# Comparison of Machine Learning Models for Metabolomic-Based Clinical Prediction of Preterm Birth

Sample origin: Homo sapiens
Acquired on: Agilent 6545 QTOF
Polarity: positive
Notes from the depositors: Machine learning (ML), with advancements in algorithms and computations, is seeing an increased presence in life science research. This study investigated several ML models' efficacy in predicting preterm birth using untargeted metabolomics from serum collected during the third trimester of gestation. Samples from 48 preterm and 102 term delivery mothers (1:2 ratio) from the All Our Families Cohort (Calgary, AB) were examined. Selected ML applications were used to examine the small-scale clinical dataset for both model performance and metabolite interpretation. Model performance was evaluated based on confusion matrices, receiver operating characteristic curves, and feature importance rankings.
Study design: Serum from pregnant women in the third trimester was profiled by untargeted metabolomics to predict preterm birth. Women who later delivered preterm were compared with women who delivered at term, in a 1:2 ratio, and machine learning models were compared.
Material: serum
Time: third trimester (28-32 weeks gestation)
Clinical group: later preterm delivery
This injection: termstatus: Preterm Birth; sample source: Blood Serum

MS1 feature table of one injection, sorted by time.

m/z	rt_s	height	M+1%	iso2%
181.084	268	3.5e2	-	-
476.304	268	1.7e3	-	-
204.100	268	5.7e2	-	-
494.274	268	5.4e2	-	-
504.279	268	4.2e2	-	-
291.168	268	3.8e2	-	-
433.279	268	3.8e2	-	-
126.091	269	6.7e2	-	-
849.487	269	4.6e2	-	-
208.095	269	4.0e2	-	-
212.118	269	3.8e2	-	-
254.174	269	3.4e2	-	-
329.156	269	3.8e2	-	-
412.219	269	3.5e2	-	-
874.502	269	2.0e3	-	-
255.120	269	1.1e3	-	-
407.224	269	7.7e2	-	-
892.511	269	6.2e2	-	-
486.783	269	4.4e2	-	-
331.171	270	4.3e2	-	-
185.128	270	4.0e2	-	-
344.194	270	1.1e3	-	-
562.313	270	5.9e2	-	-
286.200	270	5.3e2	-	-
505.272	270	4.7e2	-	-
553.810	270	4.4e2	-	-
175.074	270	1.2e3	-	-
341.216	270	9.4e2	-	-
483.286	270	5.4e2	-	-
512.287	270	3.9e2	-	-
174.128	271	1.7e3	-	-
254.136	271	4.5e2	-	-
530.824	271	6.9e2	-	-
258.242	271	6.1e2	-	-
69.515	271	3.7e2	-	-
553.308	271	1.0e3	-	-
511.287	271	9.2e2	-	-
560.806	271	4.5e2	67	-
153.090	271	4.1e2	-	-
221.078	271	3.6e2	-	-
549.808	271	3.6e2	-	-
156.081	272	1.5e3	-	-
561.811	272	9.4e2	-	-
295.115	272	4.7e2	-	-
666.381	272	4.6e2	-	-
694.379	272	4.0e2	-	-
927.528	272	3.4e2	-	-
276.140	272	3.4e2	-	-
552.806	272	1.4e3	-	-
848.487	272	8.6e2	-	-
101.060	272	6.4e2	-	-
583.824	272	5.0e2	-	-
531.326	272	5.0e2	-	-
420.733	272	3.5e2	-	-
192.100	273	1.8e3	-	-
608.340	273	1.8e3	52	-
875.504	273	1.1e3	-	-
617.345	273	9.5e2	63	-
170.118	273	6.9e2	-	-
166.085	273	5.4e2	-	-
857.487	273	4.7e2	-	-
560.315	273	3.4e2	-	-
731.408	273	4.9e2	-	-
858.486	273	4.4e2	-	-
107.966	273	3.4e2	-	-
476.768	273	3.4e2	-	-
985.570	274	1.2e3	60	-
210.110	274	1.2e3	-	-
229.106	274	9.7e2	-	-
639.357	274	5.2e2	-	-
226.144	274	4.7e2	-	-
568.818	274	3.5e2	-	-
269.099	274	9.8e2	-	-
541.815	274	6.3e2	72	-
152.070	274	4.2e2	-	-
294.690	274	9.0e2	42	-
364.221	274	4.0e2	-	-
224.127	275	9.1e2	-	-
249.109	275	6.6e2	-	-
253.141	275	5.0e2	-	-
268.071	275	3.9e2	-	-
313.664	275	7.1e2	-	-
213.073	275	5.1e2	-	-
181.084	275	4.1e2	-	-
513.268	275	4.0e2	-	-
597.850	275	4.0e2	84	-
539.324	275	3.6e2	-	-
586.358	275	6.9e2	-	-
358.209	276	1.8e3	18	-
567.328	276	9.8e2	-	-
217.143	276	7.3e2	-	-
520.331	276	9.8e2	-	-
196.095	276	9.1e2	-	-
616.342	276	5.3e2	52	-
559.814	276	4.8e2	-	-
777.448	276	4.2e2	-	-
212.071	276	9.8e2	-	-
199.131	277	1.4e3	-	-
663.874	277	1.3e3	-	-
347.166	277	7.8e2	-	-
